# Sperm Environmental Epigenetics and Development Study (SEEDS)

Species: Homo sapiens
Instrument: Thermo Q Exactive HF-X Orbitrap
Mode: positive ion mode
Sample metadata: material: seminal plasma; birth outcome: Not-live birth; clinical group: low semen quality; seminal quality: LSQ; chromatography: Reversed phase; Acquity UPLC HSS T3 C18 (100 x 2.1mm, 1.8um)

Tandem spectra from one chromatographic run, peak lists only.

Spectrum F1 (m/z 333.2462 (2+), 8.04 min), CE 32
```
58.066; 14
84.081; 40
85.029; 11
95.616; 8
98.097; 16
112.112; 58
115.289; 9
117.071; 9
129.139; 36
171.958; 9
203.225; 9
218.869; 20
295.211; 9
309.146; 9
315.730; 25
316.230; 12
324.240; 100
324.741; 54
333.248; 50
336.931; 15
```

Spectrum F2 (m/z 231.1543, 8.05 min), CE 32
```
84.960; 33
105.034; 13
144.997; 15
169.011; 10
171.014; 10
174.899; 12
181.055; 13
183.913; 22
184.972; 13
185.008; 21
187.022; 10
188.925; 11
192.912; 9
198.985; 12
199.023; 24
199.065; 42
203.017; 27
203.058; 10
216.921; 11
217.031; 49
217.076; 100
222.150; 12
```

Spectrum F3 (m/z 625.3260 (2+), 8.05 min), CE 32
```
101.071; 20
102.055; 21
110.072; 100
120.081; 56
129.103; 45
136.076; 49
167.092; 10
195.086; 22
384.216; 10
620.806; 23
621.314; 16
632.287; 10
685.324; 19
685.814; 13
694.844; 11
713.825; 15
714.336; 10
763.356; 20
763.859; 31
819.906; 21
820.404; 14
876.447; 10
```

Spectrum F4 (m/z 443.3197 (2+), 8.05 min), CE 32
```
81.070; 25
84.080; 90
110.070; 25
110.097; 59
112.112; 74
129.138; 23
302.763; 28
371.679; 21
416.302; 37
425.312; 28
434.315; 100
434.810; 50
455.276; 24
```

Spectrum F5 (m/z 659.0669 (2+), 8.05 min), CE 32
```
102.055; 19
110.071; 100
120.081; 55
129.103; 58
129.444; 16
130.051; 18
136.076; 36
138.056; 29
147.076; 26
159.048; 14
168.065; 15
349.751; 13
473.249; 16
643.317; 19
643.800; 15
647.813; 21
648.065; 23
648.311; 17
649.319; 45
```

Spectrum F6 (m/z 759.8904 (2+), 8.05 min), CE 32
```
110.072; 100
129.103; 31
136.076; 46
155.118; 28
159.047; 19
183.113; 17
200.140; 83
203.065; 19
223.108; 26
228.135; 23
243.140; 16
327.202; 18
405.124; 18
504.192; 20
748.605; 41
975.419; 18
975.906; 17
1014.587; 51
1015.540; 16
1024.448; 31
1024.968; 42
1025.461; 36
```

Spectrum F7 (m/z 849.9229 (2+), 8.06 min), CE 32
```
120.081; 100
129.102; 85
136.077; 74
147.076; 24
159.047; 60
177.058; 29
200.138; 34
209.092; 21
226.118; 23
243.145; 23
244.093; 32
245.073; 27
261.118; 27
389.208; 35
406.195; 21
503.257; 35
649.289; 28
666.314; 81
765.384; 52
841.391; 25
1033.488; 23
1235.678; 24
```

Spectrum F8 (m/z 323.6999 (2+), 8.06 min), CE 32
```
55.956; 24
72.938; 30
84.081; 45
112.112; 32
123.796; 21
129.139; 33
190.872; 53
191.878; 27
206.868; 31
208.884; 94
218.867; 99
219.871; 26
224.881; 21
234.902; 24
258.866; 29
276.873; 26
290.926; 22
302.766; 24
308.940; 100
373.154; 26
404.216; 22
444.236; 21
```

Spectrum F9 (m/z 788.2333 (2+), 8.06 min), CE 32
```
110.072; 82
120.066; 17
136.075; 14
171.077; 12
189.087; 23
195.085; 6
199.072; 6
207.097; 23
225.099; 7
267.110; 8
753.287; 7
788.223; 100
876.633; 7
876.904; 7
880.863; 10
881.126; 17
881.440; 11
881.669; 8
910.412; 6
1553.461; 14
1554.452; 10
1555.453; 7
```

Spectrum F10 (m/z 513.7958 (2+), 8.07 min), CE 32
```
72.081; 4
84.044; 8
84.081; 38
86.097; 9
102.055; 12
129.066; 6
129.102; 62
130.087; 12
147.113; 9
185.164; 3
186.124; 6
187.105; 3
197.129; 15
204.135; 27
240.134; 13
315.167; 10
333.177; 6
432.245; 6
513.796; 100
545.330; 5
577.333; 4
595.345; 6
```

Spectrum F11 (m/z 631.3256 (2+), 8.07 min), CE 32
```
102.055; 11
110.072; 34
120.081; 14
128.071; 16
129.103; 38
136.076; 36
147.076; 9
185.165; 9
209.096; 8
226.119; 14
243.097; 60
243.146; 12
244.097; 8
271.092; 100
384.175; 53
389.206; 13
497.265; 24
503.254; 9
631.321; 12
666.315; 24
765.392; 16
878.462; 11
```

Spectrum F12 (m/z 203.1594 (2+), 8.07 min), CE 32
```
72.081; 6
84.081; 4
84.960; 5
112.112; 57
129.139; 100
137.102; 9
188.998; 8
194.154; 25
194.656; 5
```

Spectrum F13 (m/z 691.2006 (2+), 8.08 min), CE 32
```
101.071; 1
110.072; 5
120.081; 3
129.066; 1
129.102; 6
136.076; 5
223.110; 1
360.425; 1
391.799; 1
502.069; 1
567.840; 1
691.201; 100
694.851; 1
744.379; 1
1359.405; 21
1360.398; 13
```

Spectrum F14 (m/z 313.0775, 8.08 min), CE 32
```
91.054; 22
149.024; 11
265.020; 6
281.050; 21
283.031; 16
297.050; 5
299.062; 100
```

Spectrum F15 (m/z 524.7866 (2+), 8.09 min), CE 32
```
84.045; 2
84.081; 12
86.097; 4
102.055; 4
129.070; 2
129.102; 22
151.084; 3
197.129; 6
204.134; 4
226.118; 2
240.135; 6
439.217; 2
454.226; 2
515.783; 4
516.276; 3
524.787; 100
567.314; 6
577.342; 2
595.343; 3
695.407; 2
845.431; 3
1026.602; 3
```

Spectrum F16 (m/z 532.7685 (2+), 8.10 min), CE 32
```
84.044; 2
84.081; 24
86.097; 6
101.107; 3
102.055; 2
103.039; 2
129.102; 8
197.129; 2
278.083; 2
347.186; 4
347.675; 5
352.685; 2
356.191; 5
431.207; 2
440.212; 2
459.717; 3
468.722; 17
469.222; 6
523.766; 20
524.263; 14
532.769; 100
936.437; 7
```

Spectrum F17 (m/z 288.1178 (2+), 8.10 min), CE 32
```
52.462; 6
61.641; 7
85.028; 8
99.044; 11
101.757; 6
117.722; 6
126.728; 7
219.872; 7
288.117; 27
292.821; 7
437.235; 12
473.843; 7
495.244; 33
496.241; 9
553.060; 8
553.246; 100
554.246; 19
```

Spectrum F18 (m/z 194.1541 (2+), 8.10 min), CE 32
```
69.934; 9
70.942; 10
72.938; 6
84.960; 40
87.945; 14
88.952; 6
103.939; 52
104.948; 8
105.956; 8
115.940; 11
116.948; 8
121.951; 16
129.956; 11
134.958; 25
135.043; 15
137.102; 10
147.966; 100
149.060; 8
161.983; 10
162.015; 8
165.977; 34
194.156; 24
```

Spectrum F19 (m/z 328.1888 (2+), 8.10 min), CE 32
```
107.049; 10
110.071; 12
119.049; 12
123.044; 26
147.044; 16
165.055; 18
222.157; 8
273.176; 6
282.183; 48
282.684; 20
295.674; 6
304.680; 8
305.186; 92
305.687; 38
318.243; 4
328.189; 100
336.254; 22
337.251; 5
445.314; 5
491.312; 4
```

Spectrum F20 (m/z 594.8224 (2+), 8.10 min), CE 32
```
84.045; 14
84.081; 71
86.096; 33
102.055; 32
110.072; 22
129.066; 10
129.102; 100
130.086; 10
139.088; 11
197.130; 25
204.134; 23
240.134; 27
315.167; 14
546.802; 15
552.799; 34
553.303; 14
567.805; 33
568.307; 20
576.822; 16
577.330; 47
585.820; 49
586.310; 22
```

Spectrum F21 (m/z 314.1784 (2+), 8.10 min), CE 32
```
78.727; 8
91.054; 20
92.058; 10
110.071; 91
123.082; 8
149.025; 9
156.078; 70
185.096; 11
216.143; 11
267.548; 8
275.066; 15
275.125; 61
281.192; 10
282.052; 20
293.137; 13
299.200; 22
300.062; 100
301.060; 21
305.172; 79
305.236; 10
305.674; 19
317.214; 30
```

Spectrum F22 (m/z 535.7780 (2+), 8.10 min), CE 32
```
84.080; 11
86.096; 8
89.060; 7
103.039; 14
104.042; 4
110.072; 8
112.113; 4
129.102; 9
133.087; 6
134.089; 4
151.085; 8
195.086; 4
516.776; 6
517.259; 9
518.279; 8
525.774; 12
526.269; 10
535.776; 100
567.315; 6
920.463; 10
921.451; 4
1048.572; 19
```

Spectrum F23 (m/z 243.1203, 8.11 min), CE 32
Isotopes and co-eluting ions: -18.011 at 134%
```
84.961; 13
104.107; 13
162.901; 7
183.914; 7
184.913; 19
196.920; 15
202.880; 5
202.924; 9
210.940; 8
214.930; 8
220.887; 12
228.927; 7
228.951; 8
229.005; 19
229.076; 6
243.122; 100
```

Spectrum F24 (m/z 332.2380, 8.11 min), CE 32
```
84.081; 50
85.029; 94
112.112; 75
129.138; 32
218.866; 36
332.240; 100
```

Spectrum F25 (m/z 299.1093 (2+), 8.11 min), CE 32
```
113.442; 5
265.020; 6
267.012; 8
281.051; 49
283.044; 28
285.025; 22
301.059; 100
575.224; 6
```

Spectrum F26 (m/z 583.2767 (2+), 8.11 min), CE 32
```
84.045; 26
84.081; 14
86.096; 100
101.072; 9
102.055; 14
110.072; 48
129.102; 17
156.077; 9
185.165; 9
199.179; 9
267.116; 12
381.170; 44
381.675; 16
423.710; 10
437.711; 24
438.208; 9
487.247; 29
543.779; 15
544.289; 10
761.340; 10
767.396; 8
809.517; 9
```

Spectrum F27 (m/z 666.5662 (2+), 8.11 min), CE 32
```
101.071; 18
110.071; 100
120.081; 50
129.102; 54
130.050; 24
136.076; 41
147.076; 20
159.047; 28
185.165; 14
195.087; 20
201.125; 20
226.118; 14
243.143; 14
381.171; 37
437.707; 16
487.250; 15
666.556; 26
745.340; 13
761.331; 20
789.352; 17
845.873; 24
846.393; 22
```

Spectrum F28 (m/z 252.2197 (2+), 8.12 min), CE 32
```
51.186; 15
58.066; 19
58.451; 12
84.081; 24
84.960; 37
103.801; 16
112.112; 40
189.972; 18
207.980; 35
215.179; 20
219.896; 18
237.909; 28
237.993; 16
243.196; 21
243.707; 100
244.209; 38
252.218; 75
302.785; 27
303.229; 16
350.263; 15
375.301; 22
471.471; 16
```

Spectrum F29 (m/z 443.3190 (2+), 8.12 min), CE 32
```
72.080; 53
84.081; 100
98.096; 63
99.779; 27
110.097; 77
112.112; 57
216.135; 38
259.607; 31
374.265; 44
434.314; 56
434.821; 54
791.152; 38
```

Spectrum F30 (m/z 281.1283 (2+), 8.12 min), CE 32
```
281.131; 45
283.034; 6
299.062; 40
481.262; 24
482.271; 5
539.268; 100
540.273; 22
```

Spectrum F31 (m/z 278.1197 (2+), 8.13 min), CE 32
```
72.937; 7
80.948; 5
129.973; 6
137.036; 5
147.980; 8
159.049; 19
161.064; 16
174.072; 10
181.063; 11
183.078; 24
196.084; 11
203.074; 8
205.092; 20
205.987; 21
208.882; 8
209.886; 5
225.089; 8
227.103; 27
249.118; 7
256.102; 6
259.965; 6
278.120; 100
```

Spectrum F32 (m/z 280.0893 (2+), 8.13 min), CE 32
```
52.379; 6
56.965; 8
84.045; 37
84.960; 7
86.096; 16
100.956; 7
107.049; 8
136.077; 30
151.829; 6
188.060; 6
206.069; 12
224.577; 15
247.108; 23
248.901; 9
251.888; 6
280.086; 100
286.063; 8
299.064; 7
302.804; 6
303.090; 10
350.132; 6
448.131; 14
```

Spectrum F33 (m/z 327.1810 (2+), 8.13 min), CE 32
```
58.951; 6
66.563; 5
98.985; 26
110.072; 14
112.114; 6
161.194; 6
174.991; 6
272.171; 18
272.665; 9
281.173; 11
295.174; 24
295.671; 10
304.178; 45
304.680; 18
318.178; 11
327.183; 100
```

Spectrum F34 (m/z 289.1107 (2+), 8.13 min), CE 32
```
68.486; 5
74.637; 5
242.929; 15
280.085; 12
289.111; 100
302.764; 7
555.237; 33
```

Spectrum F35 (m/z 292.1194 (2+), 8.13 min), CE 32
```
114.125; 12
125.758; 10
206.895; 11
219.870; 16
261.890; 49
277.919; 50
292.117; 35
302.780; 22
561.251; 100
562.249; 13
```

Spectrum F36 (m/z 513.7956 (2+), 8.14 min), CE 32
```
72.081; 3
84.045; 6
84.081; 28
86.096; 9
101.108; 3
102.055; 10
129.066; 5
129.102; 45
130.086; 7
147.113; 7
185.163; 3
186.123; 3
197.129; 10
204.135; 25
240.136; 10
315.168; 9
333.181; 5
432.251; 5
513.797; 100
545.330; 5
577.334; 4
595.349; 6
```

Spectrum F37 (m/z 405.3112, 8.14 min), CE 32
```
72.081; 11
162.128; 10
334.239; 36
388.287; 19
405.309; 100
```

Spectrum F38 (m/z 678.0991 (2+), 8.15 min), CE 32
```
101.071; 21
110.071; 34
119.081; 11
120.081; 100
129.102; 41
136.076; 52
176.109; 17
185.165; 13
199.181; 98
200.182; 15
221.128; 15
227.176; 33
230.113; 10
231.112; 11
233.165; 33
243.144; 11
245.077; 19
261.159; 14
266.124; 11
345.140; 10
358.161; 12
810.719; 13
```

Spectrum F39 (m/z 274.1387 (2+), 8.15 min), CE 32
```
85.029; 34
215.127; 9
274.138; 37
525.289; 100
526.293; 22
```

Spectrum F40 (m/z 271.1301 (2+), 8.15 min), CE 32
```
70.958; 1
72.937; 1
84.960; 2
89.060; 1
161.065; 2
183.077; 2
189.044; 2
196.087; 2
200.918; 2
205.091; 3
207.057; 1
227.104; 4
233.071; 5
239.035; 3
249.117; 14
249.617; 3
256.907; 3
257.044; 4
271.130; 100
277.093; 3
321.124; 1
365.146; 1
```

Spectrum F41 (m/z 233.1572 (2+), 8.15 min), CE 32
```
84.960; 25
99.081; 14
114.103; 11
130.100; 7
131.086; 18
153.102; 91
153.604; 12
155.038; 30
167.100; 31
171.006; 8
173.049; 69
175.119; 18
187.003; 12
189.017; 17
191.059; 14
201.046; 100
205.011; 22
215.146; 9
219.024; 58
220.996; 10
224.150; 22
233.158; 47
```

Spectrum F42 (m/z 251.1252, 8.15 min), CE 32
```
84.081; 4
98.984; 8
163.111; 10
173.014; 4
174.955; 4
188.969; 28
189.125; 3
192.965; 4
193.086; 4
202.981; 4
204.965; 3
205.122; 6
206.980; 42
218.980; 25
220.997; 5
233.115; 3
236.991; 32
251.128; 100
```

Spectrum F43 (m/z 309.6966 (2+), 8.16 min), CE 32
```
72.938; 11
84.081; 54
110.071; 100
129.103; 14
130.086; 15
147.114; 15
156.077; 20
190.873; 16
191.878; 12
208.883; 26
218.868; 19
236.878; 11
262.894; 25
263.897; 13
266.162; 18
284.172; 22
291.689; 22
299.199; 21
300.691; 62
301.195; 22
317.210; 24
426.273; 20
```

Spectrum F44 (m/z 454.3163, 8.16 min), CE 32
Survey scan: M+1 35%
```
65.889; 49
81.070; 60
190.874; 100
208.884; 77
279.802; 68
284.876; 65
297.818; 73
302.815; 82
308.806; 82
395.887; 75
411.880; 99
```

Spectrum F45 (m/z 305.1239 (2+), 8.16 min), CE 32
```
50.903; 12
59.735; 11
84.081; 16
112.112; 23
138.669; 14
161.158; 11
201.865; 19
202.874; 53
218.869; 100
220.885; 78
234.900; 15
246.100; 13
259.142; 76
282.117; 59
290.964; 23
296.227; 23
322.956; 16
358.117; 13
541.257; 39
```

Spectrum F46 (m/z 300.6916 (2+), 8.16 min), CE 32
```
52.960; 19
75.137; 26
80.056; 20
85.837; 19
89.564; 20
110.071; 44
141.091; 100
143.406; 23
167.106; 30
175.045; 23
211.133; 66
223.065; 24
241.075; 84
259.084; 24
272.856; 36
282.050; 35
283.050; 38
300.691; 35
454.509; 27
560.278; 23
```

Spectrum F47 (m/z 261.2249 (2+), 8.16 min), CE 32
```
58.065; 26
70.610; 18
75.733; 17
81.099; 19
84.081; 27
84.959; 19
95.342; 19
112.113; 20
133.526; 19
135.013; 28
174.970; 22
201.047; 21
219.019; 32
220.878; 21
247.031; 26
247.093; 68
252.207; 45
252.710; 94
253.210; 21
261.223; 100
393.312; 29
```

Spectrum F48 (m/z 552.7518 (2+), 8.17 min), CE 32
```
84.044; 46
84.082; 47
86.096; 100
86.121; 34
110.072; 67
113.272; 30
128.005; 32
141.067; 36
159.093; 51
188.072; 98
203.899; 37
205.098; 48
219.652; 32
227.067; 40
228.101; 44
302.794; 54
522.236; 68
603.326; 89
732.369; 59
```

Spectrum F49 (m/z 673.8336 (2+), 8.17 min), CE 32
```
102.055; 21
129.102; 45
130.050; 17
136.076; 32
147.076; 13
209.093; 13
226.120; 22
227.066; 24
243.142; 26
356.109; 57
389.209; 18
441.198; 34
469.193; 100
470.198; 15
503.253; 21
582.277; 55
583.280; 11
649.295; 16
666.321; 60
667.323; 13
681.346; 14
765.389; 33
```

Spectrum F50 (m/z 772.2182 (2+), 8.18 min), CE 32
```
110.071; 6
120.081; 5
129.102; 4
136.076; 2
167.093; 1
195.086; 2
245.077; 2
249.095; 1
266.124; 1
384.214; 1
620.802; 1
695.346; 1
744.875; 1
767.389; 2
767.639; 1
767.867; 1
772.216; 100
801.432; 1
979.995; 1
980.494; 1
1521.427; 16
1522.421; 11
```

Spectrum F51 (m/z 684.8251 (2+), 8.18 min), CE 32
```
102.055; 9
129.102; 3
130.050; 7
136.076; 3
147.077; 5
181.061; 3
227.066; 7
356.109; 11
378.090; 3
441.197; 5
469.192; 11
582.276; 5
676.315; 6
676.816; 4
684.826; 100
688.302; 11
689.303; 3
787.373; 12
788.377; 4
900.456; 8
901.458; 4
1108.536; 3
```

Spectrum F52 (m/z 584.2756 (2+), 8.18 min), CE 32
```
84.044; 26
84.081; 21
86.096; 100
101.071; 12
102.055; 15
110.072; 40
120.081; 35
129.102; 41
136.076; 46
156.077; 20
195.085; 15
226.121; 16
243.145; 12
253.129; 24
472.216; 41
472.718; 16
503.253; 15
608.786; 28
666.318; 34
673.306; 45
729.847; 30
765.383; 15
```

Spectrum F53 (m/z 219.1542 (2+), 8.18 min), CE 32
```
84.081; 6
84.960; 6
99.081; 5
131.085; 4
139.099; 15
153.098; 7
155.039; 4
156.991; 6
161.009; 11
172.985; 5
173.012; 10
173.050; 16
175.000; 9
187.001; 32
188.971; 4
190.995; 14
191.057; 9
201.047; 16
201.144; 4
205.012; 100
206.981; 8
210.150; 11
```

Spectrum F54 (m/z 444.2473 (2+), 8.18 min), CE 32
```
70.065; 17
81.070; 8
84.081; 44
88.040; 6
110.071; 8
110.096; 7
112.112; 44
129.103; 19
129.138; 18
308.177; 7
399.794; 8
409.301; 11
417.309; 14
417.804; 16
425.816; 8
426.313; 42
426.815; 16
434.812; 7
435.324; 100
435.822; 36
529.303; 9
```

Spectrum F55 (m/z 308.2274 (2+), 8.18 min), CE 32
```
84.081; 5
107.010; 4
112.112; 6
249.110; 100
299.715; 8
```

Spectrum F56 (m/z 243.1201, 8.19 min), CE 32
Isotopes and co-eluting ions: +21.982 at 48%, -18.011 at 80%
```
168.058; 47
169.061; 100
170.055; 12
186.068; 11
187.071; 24
```

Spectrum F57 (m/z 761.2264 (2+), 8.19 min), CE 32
```
110.071; 24
112.112; 8
120.080; 5
129.102; 9
131.017; 8
135.011; 9
159.047; 100
160.048; 8
177.058; 45
178.057; 5
211.180; 10
241.080; 5
261.061; 25
262.060; 5
335.098; 21
381.162; 6
437.712; 6
746.369; 5
747.728; 18
937.987; 7
1001.996; 7
1097.235; 6
```

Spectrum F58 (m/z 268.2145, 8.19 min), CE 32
```
84.080; 100
112.112; 97
215.905; 90
259.208; 82
```

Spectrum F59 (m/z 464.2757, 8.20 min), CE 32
```
76.953; 50
84.044; 85
84.081; 72
86.097; 58
110.072; 100
216.252; 48
302.813; 49
```

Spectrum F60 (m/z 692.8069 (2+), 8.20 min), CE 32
```
101.071; 5
110.071; 8
119.082; 6
120.081; 6
129.103; 8
136.076; 5
195.077; 4
230.113; 4
385.195; 5
562.749; 6
610.765; 4
620.272; 5
628.767; 7
670.295; 6
683.802; 5
684.297; 13
684.791; 5
692.817; 100
922.959; 8
923.467; 4
1361.404; 10
1362.384; 5
```

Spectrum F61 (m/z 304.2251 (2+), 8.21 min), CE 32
```
58.065; 7
84.080; 17
104.665; 5
112.112; 65
129.139; 100
130.142; 6
139.112; 10
169.101; 9
183.101; 19
187.112; 9
194.131; 4
202.873; 11
203.223; 84
205.122; 44
218.868; 21
220.884; 15
259.142; 7
264.710; 6
273.224; 6
325.212; 6
343.226; 6
492.480; 5
```

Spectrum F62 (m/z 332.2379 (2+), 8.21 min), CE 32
```
58.066; 13
84.081; 31
112.112; 47
127.123; 7
129.139; 31
169.429; 6
203.225; 15
209.364; 6
270.136; 8
311.906; 6
314.227; 7
314.720; 19
323.233; 100
323.738; 33
332.241; 17
456.526; 6
```

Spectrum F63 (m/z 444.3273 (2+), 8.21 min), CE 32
```
81.071; 5
84.081; 22
98.096; 8
112.112; 42
129.139; 12
203.225; 6
390.790; 5
399.789; 8
400.289; 4
408.299; 4
408.799; 10
417.311; 13
417.807; 11
426.314; 28
426.811; 22
434.818; 5
435.321; 100
435.825; 42
```
